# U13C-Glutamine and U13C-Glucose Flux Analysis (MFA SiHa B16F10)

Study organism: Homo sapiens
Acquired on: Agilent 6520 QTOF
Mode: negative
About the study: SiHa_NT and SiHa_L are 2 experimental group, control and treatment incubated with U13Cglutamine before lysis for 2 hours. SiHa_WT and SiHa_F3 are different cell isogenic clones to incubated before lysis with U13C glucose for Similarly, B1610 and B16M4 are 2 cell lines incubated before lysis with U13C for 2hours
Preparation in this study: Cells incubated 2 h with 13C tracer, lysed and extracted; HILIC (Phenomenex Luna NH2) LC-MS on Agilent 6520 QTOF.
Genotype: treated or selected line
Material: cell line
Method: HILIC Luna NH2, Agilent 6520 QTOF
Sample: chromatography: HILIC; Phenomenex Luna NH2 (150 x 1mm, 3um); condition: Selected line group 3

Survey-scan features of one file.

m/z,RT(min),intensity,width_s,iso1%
724.502,3.41,1.8e3,35,-
290.051,3.41,1.4e3,6,-
465.160,3.41,1.2e3,11,-
223.095,3.43,4.1e3,14,-
688.490,3.43,1.8e3,52,-
210.086,3.44,1.8e3,17,-
693.470,3.46,3.0e3,29,-
386.272,3.48,1.8e3,18,-
729.522,3.48,1.6e3,23,-
808.569,3.48,1.6e3,11,-
245.094,3.48,1.5e3,21,-
355.284,3.49,2.4e3,18,-
811.550,3.49,2.1e3,22,-
227.091,3.49,1.9e3,8,-
442.174,3.49,1.4e3,7,-
735.509,3.51,2.0e3,27,-
967.603,3.51,1.4e3,26,57
740.530,3.51,1.3e3,41,-
528.329,3.51,1.3e3,22,-
362.242,3.51,1.2e3,11,-
688.501,3.53,1.9e3,14,-
731.511,3.53,1.8e3,6,-
265.147,3.53,1.7e3,39,-
728.519,3.53,1.5e3,33,-
368.265,3.53,1.4e3,13,-
616.469,3.53,1.3e3,29,-
826.564,3.53,1.2e3,37,-
195.069,3.54,2.5e3,17,-
807.571,3.54,2.4e3,42,71
345.132,3.54,1.7e3,6,-
465.164,3.54,1.6e3,23,-
325.279,3.54,1.5e3,14,-
354.246,3.54,1.4e3,22,-
311.158,3.56,3.8e3,6,-
513.320,3.56,3.6e3,23,-
694.471,3.56,1.5e3,29,-
331.265,3.58,2.2e3,27,-
528.334,3.58,1.4e3,10,-
207.135,3.59,3.4e3,20,-
825.561,3.59,2.6e3,28,-
